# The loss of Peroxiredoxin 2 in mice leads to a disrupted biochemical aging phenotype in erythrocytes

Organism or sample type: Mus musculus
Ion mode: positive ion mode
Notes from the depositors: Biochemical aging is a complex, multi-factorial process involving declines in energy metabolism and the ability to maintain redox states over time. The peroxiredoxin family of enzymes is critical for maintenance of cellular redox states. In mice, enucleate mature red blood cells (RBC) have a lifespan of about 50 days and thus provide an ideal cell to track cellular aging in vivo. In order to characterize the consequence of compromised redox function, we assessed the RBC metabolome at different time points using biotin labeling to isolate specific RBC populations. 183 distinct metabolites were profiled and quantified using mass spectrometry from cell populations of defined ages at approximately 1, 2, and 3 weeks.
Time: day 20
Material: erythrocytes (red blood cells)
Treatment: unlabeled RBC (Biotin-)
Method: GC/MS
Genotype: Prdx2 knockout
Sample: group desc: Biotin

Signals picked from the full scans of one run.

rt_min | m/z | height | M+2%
8.18 | 140.0 | 1.3e5 | -
8.19 | 208.1 | 1.4e5 | -
8.19 | 281.1 | 1.4e5 | -
8.20 | 146.5 | 1.3e5 | -
8.22 | 84.1 | 8.7e4 | -
8.23 | 147.8 | 1.1e5 | -
8.23 | 315.1 | 7.4e4 | -
8.23 | 156.1 | 7.3e4 | -
8.24 | 280.8 | 6.2e4 | -
8.24 | 447.1 | 8.9e4 | -
8.25 | 146.4 | 8.5e4 | -
8.29 | 221.2 | 9.6e4 | -
8.30 | 317.2 | 9.1e4 | -
8.30 | 133.2 | 8.6e4 | -
8.30 | 221.4 | 8.2e4 | -
8.31 | 263.3 | 1.3e5 | -
8.32 | 115.2 | 7.0e4 | -
8.33 | 149.2 | 6.2e4 | -
8.35 | 72.1 | 7.0e4 | -
8.35 | 133.2 | 7.4e4 | -
8.36 | 206.2 | 6.6e4 | -
8.39 | 74.2 | 1.1e5 | -
8.39 | 220.2 | 6.9e4 | -
8.39 | 149.1 | 6.7e4 | -
8.39 | 143.2 | 1.4e5 | -
8.39 | 209.2 | 1.0e5 | -
8.39 | 100.1 | 9.4e4 | -
8.39 | 120.0 | 6.4e4 | -
8.40 | 72.0 | 9.6e4 | -
8.40 | 292.2 | 8.2e4 | -
8.40 | 114.4 | 7.0e4 | -
8.40 | 329.2 | 6.7e4 | -
8.40 | 131.0 | 6.7e4 | -
8.40 | 96.1 | 6.5e4 | -
8.42 | 72.2 | 9.3e4 | -
8.42 | 206.3 | 7.3e4 | -
8.43 | 96.2 | 6.7e4 | -
8.46 | 72.5 | 1.4e5 | -
8.46 | 289.3 | 6.9e4 | -
8.46 | 209.2 | 6.4e4 | -
8.46 | 189.3 | 8.9e4 | -
8.46 | 290.3 | 1.4e5 | -
8.46 | 146.3 | 9.9e4 | -
8.47 | 193.2 | 6.8e4 | -
8.48 | 260.2 | 1.1e5 | -
8.49 | 191.2 | 7.9e4 | -
8.49 | 93.1 | 6.7e4 | -
8.49 | 133.3 | 7.8e4 | -
8.51 | 209.2 | 7.3e4 | -
8.51 | 129.2 | 6.9e4 | -
8.53 | 146.3 | 1.2e5 | -
8.53 | 116.2 | 7.9e4 | -
8.54 | 69.1 | 1.0e5 | -
8.55 | 76.5 | 9.2e4 | -
8.57 | 72.1 | 8.0e4 | -
8.57 | 193.1 | 7.9e4 | -
8.58 | 209.0 | 8.3e4 | -
8.58 | 96.1 | 7.2e4 | -
8.58 | 74.2 | 8.8e4 | -
8.58 | 55.1 | 6.9e4 | -
8.59 | 86.2 | 9.9e4 | -
8.60 | 74.1 | 8.3e4 | -
8.61 | 281.1 | 1.1e5 | -
8.63 | 205.8 | 6.9e4 | -
8.64 | 69.0 | 1.0e5 | -
8.66 | 74.4 | 7.2e4 | -
8.66 | 281.1 | 1.1e5 | -
8.67 | 369.2 | 8.8e4 | 17
8.67 | 299.2 | 6.7e4 | -
8.67 | 217.2 | 6.7e4 | -
8.68 | 209.2 | 6.9e4 | -
8.68 | 133.1 | 7.0e4 | -
8.70 | 211.1 | 1.3e5 | -
8.70 | 212.2 | 8.6e4 | -
8.70 | 191.1 | 1.1e5 | -
8.70 | 58.1 | 7.4e4 | -
8.71 | 266.8 | 7.0e4 | -
8.73 | 117.0 | 8.7e4 | -
8.74 | 191.1 | 7.7e4 | -
8.76 | 206.6 | 1.6e5 | -
8.76 | 355.0 | 6.8e4 | -
8.77 | 221.2 | 7.6e4 | -
8.77 | 267.1 | 6.3e4 | -
8.80 | 141.4 | 1.4e5 | -
8.80 | 143.1 | 1.0e5 | -
8.80 | 206.3 | 1.1e5 | -
8.80 | 115.1 | 8.2e4 | -
8.80 | 71.1 | 7.3e4 | -
8.82 | 208.1 | 1.5e5 | -
8.82 | 281.1 | 1.2e5 | -
8.83 | 348.2 | 1.1e5 | -
8.83 | 129.1 | 2.3e5 | -
8.83 | 218.2 | 2.1e5 | -
8.83 | 59.1 | 2.0e5 | 14
8.83 | 72.0 | 1.8e5 | -
8.83 | 77.0 | 1.5e5 | -
8.83 | 131.0 | 1.4e5 | -
8.83 | 203.3 | 1.3e5 | -
8.83 | 146.1 | 1.2e5 | -
8.83 | 258.1 | 1.2e5 | -
8.83 | 55.1 | 1.1e5 | -
8.83 | 244.7 | 1.1e5 | -
8.83 | 115.1 | 1.1e5 | -
8.83 | 155.3 | 1.1e5 | -
8.83 | 140.1 | 1.1e5 | -
8.83 | 114.2 | 1.1e5 | -
8.83 | 145.1 | 9.1e4 | -
8.83 | 219.1 | 9.0e4 | -
8.83 | 229.6 | 8.2e4 | -
8.83 | 130.1 | 7.8e4 | -
8.83 | 348.5 | 6.8e4 | -
8.83 | 214.2 | 6.2e4 | -
8.83 | 84.2 | 2.9e5 | -
8.83 | 133.2 | 2.4e5 | 13
8.83 | 56.1 | 2.2e5 | -
8.83 | 204.3 | 2.2e5 | -
8.83 | 244.3 | 1.7e5 | -
8.83 | 100.2 | 1.4e5 | -
8.83 | 71.1 | 1.0e5 | -
8.83 | 157.2 | 9.0e4 | -
8.83 | 158.1 | 8.8e4 | -
8.83 | 132.0 | 7.6e4 | -
8.83 | 57.1 | 7.4e4 | -
8.83 | 113.0 | 7.1e4 | -
8.83 | 126.1 | 6.6e4 | -
8.84 | 221.2 | 9.0e4 | -
8.84 | 204.1 | 8.6e4 | -
8.84 | 58.3 | 6.7e4 | -
8.84 | 267.1 | 8.5e4 | -
8.84 | 355.2 | 7.5e4 | -
8.84 | 205.1 | 6.6e4 | -
8.85 | 145.5 | 7.2e4 | -
8.85 | 86.2 | 7.0e4 | -
8.87 | 69.3 | 8.2e4 | -
8.87 | 241.2 | 8.0e4 | 15
8.87 | 209.2 | 9.5e4 | -
8.87 | 257.3 | 9.5e4 | 18
8.88 | 77.2 | 1.1e5 | -
8.89 | 206.5 | 1.3e5 | -
8.89 | 146.3 | 6.9e4 | -
8.90 | 192.1 | 1.0e5 | -
8.90 | 218.2 | 6.6e4 | -
8.91 | 74.5 | 9.3e4 | -
8.91 | 221.3 | 6.8e4 | -
8.92 | 281.2 | 1.5e5 | -
8.92 | 355.1 | 1.4e5 | 11
8.92 | 132.8 | 7.4e4 | -
8.92 | 401.2 | 8.4e4 | -
8.92 | 283.1 | 6.3e4 | -
8.93 | 148.0 | 9.4e4 | -
8.96 | 146.5 | 7.0e4 | -
8.96 | 208.2 | 1.2e5 | -
8.97 | 149.2 | 6.9e4 | -
8.98 | 148.3 | 6.8e4 | -
8.98 | 74.4 | 6.4e4 | -
8.99 | 73.2 | 2.4e5 | -
8.99 | 72.5 | 1.2e5 | -
9.03 | 208.2 | 1.2e5 | -
9.03 | 206.4 | 7.9e4 | -
9.03 | 96.1 | 7.1e4 | -
9.06 | 281.1 | 1.0e5 | -
9.06 | 66.1 | 6.2e4 | -
9.08 | 117.1 | 1.6e5 | -
9.08 | 257.1 | 7.3e4 | -
9.08 | 146.6 | 1.2e5 | -
9.09 | 451.2 | 2.9e5 | 18
9.09 | 299.2 | 1.2e5 | -
9.09 | 74.1 | 8.1e4 | -
9.10 | 192.3 | 7.3e4 | -
9.11 | 206.2 | 7.6e4 | -
9.11 | 149.2 | 6.3e4 | -
9.12 | 72.5 | 1.7e5 | -
9.12 | 191.1 | 7.3e4 | -
9.12 | 190.2 | 6.5e4 | -
9.13 | 189.1 | 1.9e5 | -
9.14 | 77.0 | 1.0e5 | -
9.15 | 96.0 | 7.2e4 | -
9.15 | 85.7 | 6.3e4 | -
9.15 | 206.0 | 7.9e4 | -
9.16 | 231.3 | 7.1e4 | -
9.17 | 74.2 | 8.2e4 | -
9.17 | 188.1 | 7.4e4 | -
9.17 | 116.1 | 1.4e5 | -
9.17 | 148.1 | 9.8e4 | -
9.18 | 193.3 | 6.7e4 | -
9.21 | 193.1 | 7.7e4 | -
9.22 | 340.7 | 8.8e4 | -
9.22 | 146.0 | 6.8e4 | -
9.22 | 342.2 | 6.7e4 | -
9.22 | 341.2 | 1.6e5 | -
9.25 | 74.8 | 1.4e5 | -
9.25 | 96.1 | 6.7e4 | -
9.26 | 192.2 | 6.4e4 | -
9.28 | 191.2 | 6.6e4 | -
9.30 | 119.1 | 1.2e5 | -
9.30 | 132.9 | 9.7e4 | -
9.30 | 105.1 | 3.0e5 | -
9.30 | 133.2 | 2.5e5 | -
9.30 | 57.2 | 2.0e5 | -
9.30 | 76.9 | 1.9e5 | -
9.30 | 90.3 | 1.7e5 | -
9.30 | 65.1 | 1.6e5 | -
9.30 | 71.1 | 1.5e5 | -
9.30 | 78.1 | 1.4e5 | -
9.30 | 69.1 | 1.2e5 | -
9.30 | 79.1 | 1.2e5 | -
9.30 | 51.1 | 1.0e5 | -
9.30 | 70.1 | 9.5e4 | -
9.30 | 85.1 | 8.0e4 | -
9.30 | 56.2 | 6.4e4 | -
9.31 | 77.1 | 1.6e5 | -
9.31 | 104.1 | 1.5e5 | -
9.31 | 55.1 | 1.5e5 | -
9.31 | 103.1 | 8.1e4 | -
9.33 | 209.2 | 9.9e4 | -
9.34 | 148.1 | 7.6e4 | -
9.35 | 66.1 | 7.3e4 | -
9.35 | 129.1 | 8.1e4 | -
9.35 | 131.0 | 6.4e4 | -
9.36 | 145.1 | 2.0e5 | -
9.36 | 165.0 | 1.9e5 | -
9.36 | 261.2 | 1.9e5 | -
9.36 | 189.2 | 1.5e5 | -
9.36 | 203.2 | 1.4e5 | -
9.36 | 275.6 | 1.4e5 | -
9.36 | 291.4 | 1.3e5 | -
9.36 | 128.0 | 1.2e5 | -
9.36 | 71.4 | 1.2e5 | -
9.36 | 133.0 | 1.0e5 | -
9.36 | 131.2 | 1.0e5 | -
9.36 | 179.2 | 9.5e4 | -
9.36 | 69.0 | 9.4e4 | -
9.36 | 175.0 | 8.9e4 | -
9.36 | 193.2 | 8.4e4 | -
9.36 | 141.1 | 8.4e4 | -
9.36 | 119.2 | 7.9e4 | -
9.36 | 204.3 | 7.7e4 | -
9.36 | 219.3 | 7.6e4 | -
9.36 | 220.4 | 7.5e4 | -
9.36 | 143.3 | 7.1e4 | -
9.36 | 163.0 | 6.6e4 | -
9.36 | 117.1 | 6.3e4 | -
9.36 | 55.2 | 1.7e5 | -
9.36 | 105.2 | 1.3e5 | -
9.36 | 91.1 | 1.2e5 | -
9.36 | 205.3 | 1.1e5 | -
9.36 | 161.2 | 1.1e5 | -
9.36 | 146.3 | 1.0e5 | -
9.36 | 115.1 | 8.1e4 | -
9.36 | 262.1 | 7.9e4 | -
9.36 | 149.1 | 7.6e4 | -
9.36 | 274.0 | 6.7e4 | -
9.36 | 77.1 | 9.5e4 | -
9.39 | 192.2 | 6.9e4 | -
9.39 | 206.6 | 1.6e5 | -
9.42 | 208.1 | 1.6e5 | -
9.42 | 156.4 | 1.4e5 | -
9.42 | 84.1 | 3.0e5 | -
9.42 | 156.1 | 2.5e5 | 10
9.42 | 102.1 | 9.3e4 | -
9.42 | 148.1 | 8.0e4 | -
9.42 | 191.1 | 6.9e4 | -
9.43 | 74.1 | 1.2e5 | -
9.44 | 86.2 | 7.9e4 | -
9.45 | 281.1 | 1.2e5 | -
9.46 | 260.2 | 1.9e5 | -
9.46 | 217.2 | 9.9e4 | -
9.46 | 148.1 | 6.5e4 | -
9.47 | 72.3 | 1.2e5 | -
9.47 | 74.1 | 7.0e4 | -
9.47 | 128.2 | 1.3e5 | -
9.47 | 129.1 | 9.7e4 | -
9.47 | 55.2 | 6.7e4 | -
9.48 | 69.0 | 6.6e4 | -
9.48 | 74.6 | 9.5e4 | -
9.49 | 191.1 | 7.6e4 | -
9.50 | 86.2 | 8.0e4 | -
9.51 | 86.0 | 7.3e4 | -
9.53 | 299.3 | 6.5e4 | -
9.56 | 281.1 | 1.0e5 | -
9.56 | 148.1 | 7.7e4 | -
9.57 | 317.4 | 1.4e5 | 30
9.57 | 128.3 | 9.8e4 | -
9.57 | 155.0 | 8.9e4 | -
9.57 | 146.0 | 1.3e5 | -
9.57 | 156.1 | 1.2e5 | 22
9.57 | 72.1 | 1.1e5 | -
9.57 | 130.9 | 9.4e4 | -
9.57 | 126.2 | 8.2e4 | -
9.57 | 216.2 | 7.5e4 | -
9.57 | 127.8 | 7.1e4 | -
9.57 | 188.2 | 7.0e4 | -
9.57 | 344.2 | 6.4e4 | -
9.58 | 133.1 | 1.3e5 | -
9.58 | 211.2 | 6.9e4 | -
9.58 | 131.2 | 6.4e4 | -
9.58 | 205.2 | 6.3e4 | -
9.58 | 206.5 | 1.6e5 | -
9.58 | 96.0 | 6.6e4 | -
9.60 | 280.7 | 7.8e4 | -
9.61 | 133.2 | 1.1e5 | -
9.65 | 281.4 | 7.2e4 | -
9.65 | 74.1 | 7.2e4 | -
9.66 | 148.1 | 7.3e4 | -
9.67 | 206.6 | 1.7e5 | -
9.72 | 127.7 | 1.9e5 | -
9.72 | 85.2 | 1.4e5 | -
9.72 | 126.8 | 1.2e5 | -
9.72 | 135.1 | 7.6e4 | -
9.72 | 213.2 | 7.6e4 | -
9.72 | 66.5 | 7.0e4 | -
9.72 | 104.3 | 6.8e4 | -
9.73 | 267.2 | 3.0e5 | -
9.73 | 89.1 | 2.8e5 | -
9.73 | 286.3 | 2.7e5 | -
9.73 | 86.1 | 2.5e5 | -
9.73 | 109.2 | 2.2e5 | -
9.73 | 85.1 | 2.1e5 | -
9.73 | 60.1 | 2.0e5 | -
9.73 | 110.8 | 1.9e5 | -
9.73 | 257.3 | 1.5e5 | -
9.73 | 266.3 | 1.4e5 | -
9.73 | 88.1 | 1.4e5 | -
9.73 | 114.0 | 1.4e5 | -
9.73 | 199.2 | 1.3e5 | -
9.73 | 113.2 | 1.2e5 | -
9.73 | 241.3 | 1.2e5 | -
9.73 | 96.2 | 1.1e5 | -
9.73 | 265.3 | 1.1e5 | -
9.73 | 90.7 | 1.1e5 | -
9.73 | 93.0 | 1.0e5 | -
9.73 | 173.2 | 1.0e5 | -
9.73 | 124.9 | 9.9e4 | -
9.73 | 264.3 | 9.7e4 | -
9.73 | 215.3 | 9.1e4 | -
9.73 | 102.0 | 8.7e4 | -
9.73 | 107.2 | 7.7e4 | -
9.73 | 172.2 | 7.5e4 | -
9.73 | 212.9 | 7.3e4 | -
9.73 | 103.1 | 7.2e4 | -
9.73 | 140.2 | 7.1e4 | -
9.73 | 100.0 | 6.8e4 | -
9.73 | 123.2 | 6.8e4 | -
9.73 | 197.0 | 6.8e4 | -
9.73 | 139.4 | 6.6e4 | -
9.73 | 285.4 | 6.4e4 | -
9.73 | 154.1 | 6.4e4 | -
9.73 | 53.1 | 2.6e5 | -
9.73 | 105.3 | 2.6e5 | -
9.73 | 99.1 | 2.5e5 | -
9.73 | 101.1 | 2.2e5 | -
9.73 | 112.3 | 1.6e5 | -
9.73 | 157.1 | 1.5e5 | -
9.73 | 94.2 | 1.4e5 | -
9.73 | 82.1 | 1.3e5 | -
9.73 | 91.3 | 1.3e5 | -
9.73 | 186.2 | 1.3e5 | -
9.73 | 142.2 | 1.2e5 | -
9.73 | 79.1 | 1.1e5 | -
9.73 | 87.1 | 1.1e5 | -
9.73 | 121.1 | 1.0e5 | -
9.73 | 108.8 | 8.6e4 | -
9.73 | 153.3 | 7.8e4 | -
9.73 | 80.3 | 7.6e4 | -
9.73 | 65.1 | 7.6e4 | -
9.73 | 255.2 | 6.9e4 | -
9.73 | 184.1 | 6.9e4 | -
9.73 | 100.2 | 6.7e4 | -
9.73 | 174.0 | 6.7e4 | -
9.73 | 158.5 | 6.6e4 | -
9.73 | 242.2 | 6.6e4 | -
9.75 | 101.2 | 8.8e4 | -
9.75 | 148.1 | 8.6e4 | -
9.75 | 341.2 | 7.7e4 | -
9.75 | 315.2 | 1.5e5 | -
9.75 | 256.1 | 6.8e4 | -
9.75 | 72.4 | 1.4e5 | -
9.80 | 217.2 | 6.5e4 | -
9.81 | 208.1 | 1.6e5 | -
9.81 | 76.4 | 6.8e4 | -
9.81 | 206.1 | 6.3e4 | -
9.82 | 341.3 | 8.8e4 | -
9.82 | 220.9 | 6.5e4 | -
9.82 | 281.1 | 1.2e5 | -
9.83 | 268.8 | 1.0e5 | -
9.83 | 195.1 | 1.0e5 | -
9.83 | 91.0 | 8.6e4 | -
9.83 | 268.1 | 8.3e4 | -
9.83 | 165.4 | 8.0e4 | -
9.83 | 77.3 | 7.5e4 | -
9.84 | 252.2 | 1.8e5 | -
9.84 | 332.1 | 1.4e5 | -
9.84 | 347.2 | 7.4e4 | -
9.84 | 255.9 | 6.3e4 | -
9.84 | 206.4 | 1.4e5 | -
9.84 | 209.1 | 1.3e5 | -
9.84 | 269.2 | 1.1e5 | -
9.84 | 149.1 | 1.1e5 | -
9.84 | 346.0 | 1.0e5 | -
9.84 | 132.7 | 9.1e4 | -
